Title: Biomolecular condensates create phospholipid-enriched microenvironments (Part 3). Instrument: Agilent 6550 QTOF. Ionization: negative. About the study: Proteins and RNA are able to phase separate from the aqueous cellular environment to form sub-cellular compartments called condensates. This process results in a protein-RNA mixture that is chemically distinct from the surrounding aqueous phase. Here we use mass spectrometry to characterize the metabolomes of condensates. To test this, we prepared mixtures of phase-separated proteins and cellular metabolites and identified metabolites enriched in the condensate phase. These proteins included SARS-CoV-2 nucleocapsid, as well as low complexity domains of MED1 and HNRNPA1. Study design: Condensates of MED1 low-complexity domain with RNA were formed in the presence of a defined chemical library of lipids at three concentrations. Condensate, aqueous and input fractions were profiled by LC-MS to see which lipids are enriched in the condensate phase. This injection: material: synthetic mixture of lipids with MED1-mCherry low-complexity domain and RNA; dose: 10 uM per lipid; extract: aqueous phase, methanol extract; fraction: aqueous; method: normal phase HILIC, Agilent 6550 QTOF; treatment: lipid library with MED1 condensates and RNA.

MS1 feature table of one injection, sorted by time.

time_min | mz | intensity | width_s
9.36 | 139.999 | 9.3e3 | 49
9.36 | 474.842 | 9.1e3 | 4
9.36 | 413.020 | 9.0e3 | 13
9.36 | 378.017 | 8.8e3 | 32
9.36 | 381.011 | 8.8e3 | 48
9.36 | 457.014 | 8.2e3 | 49
9.36 | 114.934 | 8.1e3 | 7
9.36 | 446.022 | 7.7e3 | 10
9.36 | 297.156 | 7.5e3 | 22
9.36 | 260.088 | 7.1e3 | 6
9.36 | 501.019 | 7.0e3 | 17
9.36 | 313.013 | 6.9e3 | 8
9.36 | 511.012 | 6.6e3 | 11
9.36 | 372.017 | 6.3e3 | 30
9.38 | 331.025 | 3.4e4 | 9
9.38 | 418.031 | 2.9e4 | 111
9.38 | 345.038 | 2.0e4 | 4
9.38 | 338.010 | 1.9e4 | 21
9.38 | 104.035 | 1.7e4 | 10
9.38 | 430.835 | 1.3e4 | 6
9.38 | 352.858 | 1.2e4 | 7
9.38 | 1002.094 | 1.2e4 | 4
9.38 | 230.997 | 1.1e4 | 23
9.38 | 256.997 | 1.1e4 | 5
9.38 | 324.919 | 1.0e4 | 13
9.38 | 1004.091 | 9.8e3 | 4
9.38 | 297.007 | 9.5e3 | 28
9.38 | 319.018 | 9.5e3 | 9
9.38 | 294.091 | 9.1e3 | 7
9.38 | 396.865 | 8.7e3 | 5
9.38 | 299.009 | 8.5e3 | 42
9.38 | 430.021 | 7.6e3 | 5
9.38 | 224.022 | 7.2e3 | 7
9.38 | 272.016 | 7.0e3 | 5
9.38 | 497.025 | 7.0e3 | 5
9.39 | 514.636 | 2.8e4 | 8
9.39 | 324.024 | 2.1e4 | 43
9.39 | 601.619 | 1.9e4 | 6
9.39 | 419.025 | 1.3e4 | 51
9.39 | 202.947 | 1.2e4 | 24
9.39 | 176.056 | 1.2e4 | 7
9.39 | 448.021 | 7.4e3 | 24
9.39 | 266.020 | 7.3e3 | 5
9.41 | 742.236 | 2.4e4 | 7
9.41 | 156.004 | 2.3e4 | 83
9.41 | 820.213 | 2.0e4 | 6
9.41 | 308.075 | 1.7e4 | 5
9.41 | 387.082 | 1.5e4 | 4
9.41 | 238.985 | 1.3e4 | 8
9.41 | 802.255 | 1.2e4 | 4
9.41 | 237.092 | 1.1e4 | 4
9.41 | 387.016 | 9.3e3 | 7
9.43 | 430.151 | 2.4e4 | 5
9.43 | 554.309 | 1.9e4 | 7
9.46 | 664.114 | 2.6e4 | 17
9.48 | 406.702 | 3.3e4 | 7
9.49 | 365.062 | 3.6e4 | 12
9.51 | 303.181 | 2.8e4 | 12
9.51 | 655.101 | 2.4e4 | 10
9.54 | 384.689 | 2.7e4 | 7
9.58 | 611.077 | 2.6e4 | 9
9.59 | 130.033 | 3.3e4 | 14
9.59 | 320.110 | 2.3e4 | 7
9.61 | 243.062 | 3.8e4 | 14
9.61 | 233.078 | 2.2e4 | 6
9.63 | 417.021 | 2.4e4 | 14
9.64 | 340.048 | 2.8e4 | 17
9.64 | 173.092 | 1.6e4 | 8
9.66 | 322.038 | 2.1e4 | 15
9.68 | 437.017 | 2.9e4 | 18
9.68 | 419.012 | 2.1e4 | 15
9.68 | 647.051 | 1.9e4 | 16
9.68 | 156.004 | 1.8e4 | 18
9.68 | 270.990 | 1.7e4 | 10
9.69 | 326.028 | 2.0e4 | 18
9.71 | 641.086 | 2.2e4 | 11
9.71 | 173.958 | 1.8e4 | 14
9.71 | 317.020 | 1.4e4 | 13
9.71 | 268.012 | 1.4e4 | 10
9.72 | 193.087 | 1.9e4 | 17
9.72 | 244.989 | 1.8e4 | 19
9.72 | 461.001 | 1.5e4 | 11
9.72 | 475.012 | 1.3e4 | 8
9.74 | 455.004 | 2.3e4 | 11
9.74 | 294.091 | 2.3e4 | 11
9.74 | 467.022 | 2.0e4 | 10
9.74 | 636.090 | 2.0e4 | 6
9.74 | 171.139 | 1.9e4 | 14
9.74 | 449.017 | 1.9e4 | 11
9.74 | 708.085 | 1.6e4 | 14
9.74 | 182.989 | 1.6e4 | 13
9.74 | 370.053 | 1.5e4 | 6
9.74 | 276.999 | 1.4e4 | 15
9.74 | 357.004 | 1.4e4 | 7
9.74 | 441.003 | 1.3e4 | 9
9.74 | 469.008 | 1.2e4 | 9
9.76 | 123.043 | 3.7e4 | 11
9.76 | 473.028 | 3.1e4 | 11
9.76 | 324.023 | 2.8e4 | 15
9.76 | 294.890 | 2.7e4 | 16
9.76 | 145.540 | 2.5e4 | 10
9.76 | 215.347 | 2.1e4 | 11
9.76 | 168.991 | 1.7e4 | 17
9.76 | 207.139 | 1.6e4 | 15
9.76 | 373.008 | 1.6e4 | 9
9.76 | 447.025 | 1.5e4 | 9
9.76 | 196.905 | 1.3e4 | 8
9.76 | 238.983 | 1.3e4 | 9
9.76 | 269.001 | 1.3e4 | 8
9.76 | 270.927 | 1.2e4 | 7
9.76 | 385.006 | 1.2e4 | 9
9.78 | 333.037 | 3.6e4 | 12
9.78 | 650.099 | 2.6e4 | 11
9.78 | 311.901 | 2.0e4 | 10
9.78 | 247.940 | 1.9e4 | 15
9.78 | 443.009 | 1.9e4 | 14
9.78 | 312.900 | 1.8e4 | 10
9.78 | 199.170 | 1.7e4 | 15
9.78 | 336.044 | 1.6e4 | 7
9.78 | 218.079 | 1.6e4 | 10
9.78 | 285.003 | 1.4e4 | 8
9.78 | 428.990 | 1.4e4 | 8
9.78 | 325.184 | 1.2e4 | 7
9.79 | 293.891 | 3.3e4 | 16
9.79 | 342.005 | 2.5e4 | 14
9.79 | 174.041 | 2.3e4 | 15
9.79 | 410.999 | 1.9e4 | 11
9.79 | 157.001 | 1.7e4 | 13
9.79 | 293.946 | 1.7e4 | 11
9.79 | 409.000 | 1.5e4 | 9
9.79 | 294.944 | 1.4e4 | 8
9.81 | 170.082 | 2.5e4 | 16
9.81 | 190.034 | 2.4e4 | 7
9.81 | 316.040 | 2.1e4 | 12
9.81 | 185.057 | 2.0e4 | 10
9.81 | 289.267 | 1.9e4 | 7
9.81 | 326.996 | 1.8e4 | 10
9.81 | 425.010 | 1.5e4 | 10
9.81 | 293.177 | 1.4e4 | 13
9.81 | 225.012 | 1.3e4 | 9
9.82 | 640.097 | 2.4e4 | 15
9.82 | 288.953 | 1.9e4 | 11
9.82 | 376.997 | 1.4e4 | 9
9.86 | 552.178 | 2.1e4 | 5
9.87 | 144.547 | 3.1e4 | 17
9.89 | 272.089 | 2.5e4 | 15
9.91 | 202.120 | 2.1e4 | 13
9.99 | 649.113 | 3.4e4 | 20
9.99 | 411.001 | 1.7e4 | 11
10.01 | 636.107 | 1.7e4 | 7
10.02 | 580.102 | 3.2e4 | 10
10.02 | 346.014 | 1.7e4 | 11
10.04 | 582.093 | 1.7e4 | 8
10.04 | 323.523 | 1.6e4 | 8
10.04 | 203.067 | 1.2e4 | 9
10.06 | 311.003 | 1.7e4 | 12
10.06 | 321.039 | 1.6e4 | 11
10.06 | 294.992 | 1.5e4 | 11
10.06 | 358.020 | 1.5e4 | 9
10.06 | 375.007 | 1.5e4 | 10
10.06 | 181.026 | 1.0e4 | 4
10.06 | 92.996 | 9.3e3 | 5
10.07 | 154.948 | 2.8e4 | 17
10.07 | 407.012 | 2.7e4 | 12
10.07 | 174.041 | 2.3e4 | 15
10.07 | 328.995 | 2.2e4 | 15
10.07 | 432.026 | 2.0e4 | 9
10.07 | 171.500 | 1.8e4 | 8
10.07 | 143.082 | 1.8e4 | 9
10.07 | 615.163 | 1.8e4 | 6
10.07 | 326.028 | 1.7e4 | 13
10.07 | 189.088 | 1.5e4 | 6
10.07 | 652.086 | 1.2e4 | 4
10.07 | 238.983 | 1.2e4 | 8
10.07 | 651.106 | 1.1e4 | 5
10.07 | 249.978 | 1.1e4 | 8
10.07 | 171.101 | 1.0e4 | 6
10.07 | 435.007 | 1.0e4 | 6
10.07 | 461.007 | 1.0e4 | 6
10.07 | 235.922 | 1.0e4 | 4
10.07 | 453.007 | 9.2e3 | 5
10.07 | 218.993 | 9.1e3 | 4
10.07 | 394.998 | 8.8e3 | 4
10.09 | 247.941 | 2.0e4 | 13
10.09 | 386.051 | 1.8e4 | 6
10.09 | 339.038 | 1.7e4 | 8
10.09 | 171.139 | 1.6e4 | 10
10.09 | 507.031 | 1.1e4 | 6
10.09 | 489.023 | 1.1e4 | 5
10.09 | 230.995 | 9.9e3 | 6
10.09 | 129.092 | 9.5e3 | 4
10.09 | 142.995 | 9.5e3 | 5
10.11 | 359.034 | 3.7e4 | 11
10.11 | 406.026 | 3.0e4 | 17
10.11 | 195.906 | 3.0e4 | 16
10.11 | 447.029 | 2.9e4 | 16
10.11 | 190.034 | 2.2e4 | 16
10.11 | 254.918 | 1.9e4 | 9
10.11 | 472.045 | 1.9e4 | 13
10.11 | 361.041 | 1.8e4 | 8
10.11 | 244.989 | 1.8e4 | 11
10.11 | 309.006 | 1.7e4 | 11
10.11 | 270.989 | 1.6e4 | 12
10.11 | 294.987 | 1.6e4 | 6
10.11 | 226.994 | 1.5e4 | 9
10.11 | 218.079 | 1.5e4 | 9
10.11 | 463.025 | 1.3e4 | 6
10.11 | 39.004 | 1.2e4 | 6
10.11 | 260.957 | 1.2e4 | 7
10.11 | 131.945 | 1.2e4 | 5
10.11 | 357.001 | 1.1e4 | 8
10.11 | 338.012 | 1.1e4 | 5
10.11 | 119.035 | 1.1e4 | 6
10.11 | 269.001 | 1.1e4 | 7
10.12 | 433.013 | 2.9e4 | 15
10.12 | 94.981 | 2.5e4 | 21
10.12 | 352.998 | 2.2e4 | 15
10.12 | 352.215 | 2.0e4 | 14
10.12 | 296.990 | 1.9e4 | 12
10.12 | 116.036 | 1.8e4 | 10
10.12 | 278.996 | 1.8e4 | 12
10.12 | 348.008 | 1.7e4 | 12
10.12 | 581.080 | 1.6e4 | 8
10.12 | 465.030 | 1.6e4 | 8
10.12 | 324.023 | 1.5e4 | 11
10.12 | 365.064 | 1.3e4 | 7
10.12 | 367.007 | 1.2e4 | 7
10.12 | 272.884 | 1.2e4 | 6
10.12 | 452.010 | 1.1e4 | 5
10.14 | 169.017 | 3.7e4 | 157
10.14 | 288.952 | 2.9e4 | 11
10.14 | 311.901 | 2.1e4 | 12
10.14 | 241.217 | 2.0e4 | 14
10.14 | 156.003 | 1.9e4 | 14
10.14 | 173.958 | 1.6e4 | 11
10.14 | 336.042 | 1.5e4 | 6
10.14 | 373.009 | 1.4e4 | 9
10.14 | 276.998 | 1.4e4 | 10
10.14 | 61.988 | 1.4e4 | 9
10.14 | 317.017 | 1.4e4 | 6
10.14 | 325.184 | 1.4e4 | 8
10.14 | 210.007 | 1.3e4 | 7
10.14 | 355.002 | 1.3e4 | 8
10.14 | 192.992 | 1.2e4 | 8
10.14 | 376.019 | 1.1e4 | 7
10.14 | 251.129 | 1.1e4 | 7
10.15 | 293.891 | 3.5e4 | 13
10.15 | 294.890 | 2.9e4 | 13
10.15 | 170.083 | 2.7e4 | 13
10.15 | 252.015 | 2.3e4 | 17
10.15 | 223.134 | 2.3e4 | 18
10.15 | 316.042 | 2.2e4 | 15
10.15 | 312.900 | 2.0e4 | 11
10.15 | 170.993 | 1.9e4 | 14
10.15 | 168.991 | 1.8e4 | 13
10.15 | 360.031 | 1.5e4 | 10
10.15 | 708.085 | 1.5e4 | 11
10.15 | 319.114 | 1.4e4 | 10
10.15 | 418.074 | 1.4e4 | 10
10.15 | 370.868 | 1.4e4 | 5
10.15 | 180.992 | 1.3e4 | 10
10.17 | 379.252 | 2.8e4 | 15
10.17 | 351.221 | 2.7e4 | 14
10.17 | 418.029 | 2.6e4 | 19
10.17 | 132.030 | 2.0e4 | 12
10.17 | 303.001 | 1.6e4 | 13
10.17 | 508.049 | 1.5e4 | 11
10.19 | 342.005 | 2.6e4 | 16
10.19 | 94.994 | 2.5e4 | 18
10.19 | 234.993 | 2.1e4 | 18
10.19 | 468.016 | 1.8e4 | 11
10.19 | 293.946 | 1.6e4 | 11
10.22 | 242.988 | 2.1e4 | 18
10.25 | 650.102 | 3.1e4 | 18
10.25 | 473.031 | 2.8e4 | 11
10.29 | 639.091 | 2.6e4 | 8
10.37 | 414.963 | 3.0e4 | 15
10.39 | 417.965 | 3.8e4 | 17
10.42 | 420.966 | 3.3e4 | 17
10.63 | 333.029 | 2.9e4 | 4
10.95 | 203.104 | 3.4e4 | 16
11.10 | 320.881 | 2.4e4 | 6
11.10 | 244.954 | 2.3e4 | 9
11.13 | 482.826 | 2.9e4 | 13
11.13 | 424.854 | 2.4e4 | 10
11.20 | 283.918 | 3.4e4 | 20
11.20 | 285.914 | 3.2e4 | 18
11.20 | 224.948 | 2.7e4 | 19
11.21 | 344.882 | 3.7e4 | 21
11.25 | 174.954 | 3.1e4 | 33
11.25 | 96.976 | 2.6e4 | 28
11.25 | 555.003 | 2.0e4 | 10
11.30 | 156.997 | 3.0e4 | 39
11.35 | 85.008 | 2.9e4 | 24
11.43 | 222.952 | 2.4e4 | 16
11.45 | 188.979 | 2.1e4 | 17
11.56 | 203.946 | 3.6e4 | 53
11.58 | 233.155 | 3.5e4 | 161
11.58 | 162.985 | 2.5e4 | 37
11.73 | 354.132 | 3.2e4 | 6
11.73 | 188.981 | 2.3e4 | 10
11.88 | 130.944 | 2.8e4 | 47
11.93 | 200.950 | 3.0e4 | 65
12.24 | 169.017 | 2.4e4 | 10
12.46 | 44.997 | 3.4e4 | 163
12.49 | 194.906 | 2.8e4 | 64
13.23 | 370.062 | 2.3e4 | 13
13.60 | 194.906 | 2.5e4 | 39
13.61 | 352.052 | 2.9e4 | 152
13.94 | 108.996 | 2.5e4 | 4
13.96 | 233.155 | 2.6e4 | 12
14.12 | 194.906 | 2.5e4 | 13
14.32 | 289.518 | 3.1e4 | 10
14.61 | 595.019 | 2.5e4 | 24
14.72 | 307.102 | 2.5e4 | 13
14.75 | 840.276 | 2.9e4 | 4
14.79 | 273.590 | 3.0e4 | 5
14.95 | 194.906 | 2.5e4 | 11
15.07 | 138.987 | 2.8e4 | 19
15.13 | 595.019 | 2.6e4 | 34
15.18 | 307.102 | 2.7e4 | 21
15.60 | 484.879 | 2.6e4 | 49
15.70 | 651.103 | 2.9e4 | 69
16.14 | 194.906 | 2.6e4 | 11
16.23 | 272.937 | 3.0e4 | 92
16.52 | 194.906 | 2.3e4 | 29
16.61 | 88.988 | 2.8e4 | 28
16.67 | 145.540 | 2.6e4 | 27
16.72 | 316.044 | 2.6e4 | 23
16.74 | 215.068 | 2.3e4 | 25
16.79 | 319.115 | 2.4e4 | 22
16.79 | 170.082 | 1.8e4 | 21
16.80 | 156.029 | 1.2e4 | 66
16.80 | 376.021 | 1.0e4 | 63
16.82 | 227.202 | 1.6e4 | 126
16.82 | 419.030 | 1.1e4 | 5
16.82 | 241.108 | 9.5e3 | 38
16.86 | 293.177 | 1.3e4 | 23
16.86 | 260.919 | 5.4e3 | 8
16.87 | 171.067 | 2.1e4 | 24
16.87 | 168.989 | 1.6e4 | 61
16.87 | 156.946 | 9.7e3 | 48
16.87 | 139.997 | 9.4e3 | 30
16.87 | 238.983 | 6.7e3 | 7
16.87 | 352.912 | 6.6e3 | 11
16.87 | 218.990 | 6.1e3 | 9
16.87 | 338.901 | 4.7e3 | 9
16.89 | 531.976 | 2.6e4 | 20
16.89 | 116.928 | 1.3e4 | 19
16.89 | 202.992 | 1.0e4 | 12
16.89 | 100.934 | 9.5e3 | 41
16.89 | 293.891 | 9.4e3 | 19
16.89 | 34.968 | 7.6e3 | 13
16.89 | 185.155 | 6.5e3 | 38
16.89 | 351.915 | 6.1e3 | 12
16.89 | 508.054 | 5.7e3 | 8
16.89 | 289.117 | 5.6e3 | 4
16.89 | 272.996 | 5.1e3 | 13
16.89 | 416.032 | 5.0e3 | 10
16.90 | 210.932 | 3.1e4 | 18
16.90 | 269.248 | 9.9e3 | 119
16.90 | 268.985 | 6.4e3 | 7
16.90 | 457.229 | 6.3e3 | 17
16.90 | 233.980 | 6.2e3 | 19
16.90 | 306.908 | 6.1e3 | 18
16.90 | 470.018 | 6.0e3 | 13
16.90 | 192.994 | 5.8e3 | 8
16.90 | 214.969 | 5.7e3 | 20
16.90 | 371.868 | 5.5e3 | 13
16.90 | 408.994 | 5.3e3 | 21
16.90 | 340.927 | 4.8e3 | 15
16.90 | 285.005 | 4.6e3 | 5
16.90 | 715.063 | 4.3e3 | 7
16.90 | 319.014 | 4.2e3 | 9
16.90 | 605.155 | 4.0e3 | 10
16.92 | 115.921 | 2.7e4 | 58
16.92 | 222.955 | 1.5e4 | 9
16.92 | 103.004 | 1.3e4 | 22
16.92 | 132.924 | 9.8e3 | 119
16.92 | 131.035 | 9.6e3 | 33
16.92 | 326.993 | 8.8e3 | 9
16.92 | 209.935 | 7.1e3 | 17
16.92 | 545.994 | 6.1e3 | 13
16.92 | 171.013 | 6.0e3 | 7
16.92 | 175.955 | 5.8e3 | 16
16.92 | 183.003 | 5.1e3 | 18
16.92 | 261.009 | 4.7e3 | 18
16.92 | 310.174 | 4.5e3 | 9
16.92 | 185.082 | 4.4e3 | 9
16.94 | 310.902 | 3.3e4 | 35
16.94 | 130.993 | 1.1e4 | 65
16.94 | 419.033 | 8.2e3 | 47
16.94 | 227.040 | 6.3e3 | 29
16.94 | 274.934 | 4.5e3 | 8
16.94 | 105.017 | 4.5e3 | 13
16.94 | 294.945 | 4.2e3 | 7
16.94 | 287.005 | 4.2e3 | 13
16.94 | 169.964 | 4.1e3 | 9
16.94 | 234.005 | 4.0e3 | 7
16.95 | 286.912 | 3.0e4 | 18
